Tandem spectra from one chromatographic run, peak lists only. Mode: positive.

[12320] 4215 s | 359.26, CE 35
{"m_z": [163.06, 173.03, 181.92, 222.44, 251.35, 265.42, 305.22, 313.43, 323.79, 341.25, 342.05],
 "int": [2, 10, 5, 3, 33, 5, 6, 3, 23, 100, 5]}

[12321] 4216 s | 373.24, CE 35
{"m_z": [131.26, 157.07, 197.07, 201.45, 207.32, 215.24, 278.55, 279.17, 281.39, 327.83, 332.05, 337.11, 337.89, 342.11, 355.16, 355.91, 370.47],
 "int": [2, 2, 3, 2, 11, 3, 3, 4, 22, 9, 8, 12, 10, 2, 100, 15, 10]}

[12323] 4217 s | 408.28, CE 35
{"m_z": [156.72, 165.18, 185.02, 267.15, 268.96, 323.55, 331.41, 348.10, 367.05, 389.88, 390.59, 398.80],
 "int": [26, 28, 22, 29, 23, 18, 21, 78, 20, 82, 100, 26]}

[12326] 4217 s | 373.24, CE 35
{"m_z": [98.38, 133.91, 153.22, 169.11, 173.08, 180.01, 191.06, 193.96, 197.30, 213.32, 224.03, 227.18, 231.18, 241.05, 265.10, 269.19, 270.86, 279.32, 281.37, 299.32, 311.50, 313.17, 319.47, 323.03, 324.04, 327.39, 328.72, 337.23, 340.48, 343.27, 355.21, 356.62],
 "int": [7, 4, 8, 3, 3, 6, 10, 2, 5, 3, 6, 6, 16, 2, 16, 7, 3, 8, 7, 8, 5, 15, 11, 11, 6, 6, 7, 5, 4, 4, 100, 3]}

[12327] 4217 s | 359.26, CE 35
{"m_z": [135.30, 157.03, 160.76, 188.41, 244.23, 247.33, 251.43, 265.52, 297.48, 300.09, 313.30, 315.21, 323.29, 328.34, 341.39],
 "int": [5, 4, 2, 3, 5, 3, 16, 4, 5, 4, 5, 3, 7, 7, 100]}

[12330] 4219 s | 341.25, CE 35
{"m_z": [123.88, 135.07, 138.87, 147.03, 163.07, 175.17, 187.07, 203.23, 209.28, 219.80, 231.36, 247.48, 299.33, 313.33, 323.38],
 "int": [4, 9, 3, 13, 3, 4, 5, 4, 2, 2, 3, 7, 6, 6, 100]}

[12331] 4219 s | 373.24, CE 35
{"m_z": [111.12, 123.16, 131.01, 132.51, 140.98, 161.13, 191.20, 199.19, 212.77, 221.14, 225.14, 250.99, 254.56, 265.29, 271.36, 272.33, 273.30, 278.20, 279.40, 281.18, 282.92, 311.36, 337.21, 347.03, 354.63, 355.33, 356.26],
 "int": [7, 5, 6, 5, 10, 4, 3, 4, 3, 7, 6, 6, 3, 12, 3, 6, 5, 2, 7, 28, 2, 9, 29, 13, 48, 100, 4]}

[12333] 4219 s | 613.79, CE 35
{"m_z": [225.21, 270.48, 288.74, 301.32, 382.45, 391.48, 419.05, 429.05, 453.17, 455.28, 595.22],
 "int": [47, 71, 13, 31, 71, 100, 94, 25, 32, 17, 26]}

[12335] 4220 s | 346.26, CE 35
{"m_z": [182.81, 196.98, 198.03, 205.19, 209.29, 213.24, 227.14, 235.10, 239.13, 241.54, 272.22, 275.38, 279.24, 293.47, 304.56, 311.23, 328.23, 329.32],
 "int": [23, 33, 12, 10, 7, 17, 27, 17, 24, 13, 14, 82, 27, 39, 13, 21, 100, 81]}

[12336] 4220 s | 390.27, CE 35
{"m_z": [147.03, 156.10, 156.91, 186.81, 194.90, 205.16, 207.06, 237.10, 256.14, 266.16, 274.45, 283.61, 294.89, 323.38, 331.18, 336.34, 337.24, 341.27, 344.04, 345.31, 349.23, 353.76, 355.11, 358.82, 359.53, 369.74, 372.87, 373.53],
 "int": [7, 5, 11, 4, 7, 2, 3, 17, 10, 7, 9, 6, 2, 6, 4, 5, 3, 96, 4, 3, 2, 7, 100, 12, 17, 8, 55, 20]}

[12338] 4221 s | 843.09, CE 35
{"m_z": [629.42],
 "int": [100]}

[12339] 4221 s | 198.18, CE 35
{"m_z": [60.02, 66.79, 68.92, 70.95, 78.98, 81.22, 81.90, 82.98, 85.44, 86.11, 92.96, 94.85, 96.24, 96.95, 99.88, 107.02, 108.92, 111.04, 111.89, 113.04, 121.23, 124.90, 128.36, 139.21, 144.23, 154.21, 154.97, 156.16, 177.20, 180.15, 198.19],
 "int": [17, 7, 29, 34, 39, 22, 12, 32, 62, 49, 43, 31, 40, 100, 75, 55, 22, 17, 31, 9, 15, 21, 8, 10, 13, 14, 25, 51, 19, 62, 32]}

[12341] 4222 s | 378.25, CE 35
{"m_z": [122.99, 124.25, 127.02, 135.05, 137.07, 143.17, 145.09, 151.07, 157.10, 161.10, 165.25, 169.01, 171.28, 188.95, 191.26, 222.99, 225.93, 234.94, 285.44, 289.12, 291.16, 293.28, 295.36, 305.34, 319.50, 320.23, 327.15, 329.16, 332.25, 342.71, 343.39, 347.16, 352.79, 358.92, 360.07, 361.06],
 "int": [9, 11, 17, 40, 52, 14, 24, 29, 23, 28, 8, 17, 18, 9, 18, 13, 16, 8, 16, 42, 21, 13, 15, 25, 27, 44, 6, 14, 29, 43, 12, 39, 32, 24, 100, 84]}

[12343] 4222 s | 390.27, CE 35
{"m_z": [120.91, 133.30, 204.15, 211.19, 247.31, 264.27, 267.30, 273.90, 277.26, 308.28, 313.94, 315.86, 322.96, 326.86, 337.10, 339.01, 341.20, 347.77, 349.20, 355.06, 359.20, 362.10, 371.30, 373.17, 390.43],
 "int": [8, 6, 9, 8, 3, 3, 4, 2, 15, 3, 5, 3, 7, 7, 18, 6, 100, 10, 6, 74, 4, 6, 17, 46, 8]}

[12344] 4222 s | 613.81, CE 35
{"m_z": [357.40, 392.72, 539.99, 595.04],
 "int": [58, 79, 100, 27]}

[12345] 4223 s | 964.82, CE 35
{"m_z": [397.03, 871.95, 920.28],
 "int": [30, 100, 72]}

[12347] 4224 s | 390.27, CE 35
{"m_z": [123.31, 145.07, 146.81, 193.32, 212.34, 241.02, 245.17, 250.69, 254.81, 314.20, 324.47, 327.58, 337.10, 341.30, 355.30, 358.86, 372.58, 373.26, 380.76],
 "int": [3, 3, 14, 3, 9, 10, 3, 7, 5, 18, 11, 9, 3, 100, 66, 23, 13, 24, 11]}

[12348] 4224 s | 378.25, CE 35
{"m_z": [137.11, 142.02, 173.94, 179.06, 203.02, 232.99, 289.45, 360.33],
 "int": [78, 31, 83, 46, 43, 97, 72, 100]}

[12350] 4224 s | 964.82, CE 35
{"m_z": [299.36, 901.69],
 "int": [100, 30]}

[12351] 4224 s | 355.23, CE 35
{"m_z": [209.21, 210.64, 223.25, 225.17, 242.78, 261.08, 295.26, 297.52, 313.76, 327.17, 337.29],
 "int": [2, 2, 3, 4, 2, 4, 3, 4, 30, 3, 100]}

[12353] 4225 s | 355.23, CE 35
{"m_z": [123.03, 161.27, 189.40, 249.13, 250.05, 270.83, 287.37, 310.93, 313.82, 319.39, 327.19, 331.38, 337.31],
 "int": [2, 2, 4, 2, 4, 2, 2, 2, 31, 8, 3, 5, 100]}

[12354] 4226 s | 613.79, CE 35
{"m_z": [295.55, 352.29, 425.47, 516.45, 583.28, 595.68],
 "int": [73, 66, 53, 37, 100, 87]}

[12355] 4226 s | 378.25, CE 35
{"m_z": [119.28, 163.04, 170.89, 185.15, 196.16, 196.97, 201.15, 211.37, 277.17, 288.97, 290.06, 318.30, 342.27, 343.14, 350.37, 360.80],
 "int": [15, 26, 15, 43, 5, 9, 9, 11, 15, 19, 27, 11, 64, 57, 28, 100]}

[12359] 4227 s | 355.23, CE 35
{"m_z": [225.09, 253.24, 297.15, 313.93, 319.28, 327.12, 331.69, 337.31],
 "int": [5, 4, 3, 25, 4, 3, 4, 100]}

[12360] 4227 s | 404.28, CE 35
{"m_z": [119.01, 170.96, 210.35, 256.32, 272.78, 280.27, 281.27, 320.81, 326.66, 329.93, 337.22, 341.38, 350.33, 355.20, 373.34, 380.54, 386.61, 387.34],
 "int": [5, 2, 3, 8, 5, 6, 4, 10, 13, 2, 32, 19, 3, 100, 10, 14, 6, 11]}

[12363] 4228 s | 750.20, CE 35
{"m_z": [408.72, 425.03, 504.77],
 "int": [41, 17, 100]}

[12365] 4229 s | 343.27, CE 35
{"m_z": [307.12, 325.28],
 "int": [8, 100]}

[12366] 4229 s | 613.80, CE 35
{"m_z": [453.35, 483.37, 538.50, 543.21, 551.37, 595.58],
 "int": [46, 51, 25, 61, 59, 100]}

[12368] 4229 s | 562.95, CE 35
{"m_z": [154.88, 255.12, 461.37, 543.52],
 "int": [100, 38, 38, 37]}

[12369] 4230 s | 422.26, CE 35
{"m_z": [134.95, 136.99, 148.94, 170.97, 173.00, 251.38, 255.07, 257.22, 265.08, 269.51, 281.45, 282.99, 297.07, 299.14, 310.63, 311.52, 313.70, 336.38, 337.44, 355.22, 356.22, 368.91, 373.00, 387.15, 391.00, 403.70, 405.05, 407.26],
 "int": [38, 15, 30, 34, 14, 20, 17, 15, 36, 47, 43, 72, 93, 41, 15, 10, 48, 66, 63, 23, 21, 17, 79, 100, 47, 22, 60, 24]}

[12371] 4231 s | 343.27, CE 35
{"m_z": [261.74, 307.52, 325.31],
 "int": [2, 2, 100]}

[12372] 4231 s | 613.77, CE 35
{"m_z": [268.76, 341.01, 435.79, 455.31, 531.29, 552.55, 577.85, 596.33],
 "int": [23, 40, 60, 17, 24, 100, 54, 52]}

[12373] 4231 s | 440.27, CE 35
{"m_z": [146.84, 157.05, 232.29, 251.10, 259.63, 265.34, 281.10, 299.33, 305.34, 313.20, 326.70, 350.94, 386.44, 393.53, 397.15, 399.15, 402.34, 405.33, 421.30, 422.32, 423.21, 440.08],
 "int": [38, 35, 30, 35, 18, 35, 18, 59, 21, 20, 17, 95, 42, 18, 21, 42, 40, 79, 20, 100, 58, 30]}

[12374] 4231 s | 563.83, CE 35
{"m_z": [195.80, 200.95, 234.30, 313.16, 365.31, 405.04, 409.06, 410.40, 433.24, 456.28, 517.13, 517.78, 529.24, 529.97, 533.28, 543.50, 555.65, 563.90],
 "int": [9, 19, 19, 14, 23, 15, 11, 22, 72, 100, 42, 8, 38, 17, 30, 41, 12, 25]}

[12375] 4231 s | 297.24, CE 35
{"m_z": [123.06, 126.60, 142.95, 155.17, 166.90, 196.93, 203.45, 208.94, 214.85, 221.08, 224.99, 233.40, 239.05, 242.72, 251.15, 255.06, 260.83, 279.21, 279.85],
 "int": [4, 3, 5, 3, 4, 6, 5, 4, 2, 2, 2, 4, 14, 2, 4, 8, 4, 100, 3]}

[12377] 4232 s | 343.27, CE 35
{"m_z": [123.05, 239.52, 245.06, 276.00, 307.20, 308.10, 325.25],
 "int": [4, 3, 2, 5, 3, 3, 100]}

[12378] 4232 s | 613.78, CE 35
{"m_z": [253.17, 396.94, 520.51, 567.85, 577.57, 585.04, 595.28],
 "int": [46, 100, 57, 99, 49, 50, 69]}

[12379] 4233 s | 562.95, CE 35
{"m_z": [145.82, 267.38, 505.43, 527.46],
 "int": [53, 27, 16, 100]}

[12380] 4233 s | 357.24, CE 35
{"m_z": [171.02, 225.19, 245.27, 263.24, 270.11, 303.20, 315.40, 321.19, 321.84, 327.50, 339.31, 340.21],
 "int": [3, 2, 5, 15, 2, 4, 4, 12, 2, 4, 100, 5]}

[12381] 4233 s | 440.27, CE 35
{"m_z": [147.26, 197.05, 200.05, 223.29, 243.18, 248.37, 252.44, 261.10, 271.03, 277.17, 282.32, 330.53, 336.39, 365.91, 367.18, 391.12, 400.51, 402.10, 404.12, 422.17],
 "int": [22, 12, 3, 13, 17, 10, 10, 16, 19, 9, 13, 9, 10, 28, 8, 31, 12, 8, 43, 100]}

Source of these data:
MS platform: LTQ-FT (Thermo Fisher Scientific)
Run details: blank injection
Data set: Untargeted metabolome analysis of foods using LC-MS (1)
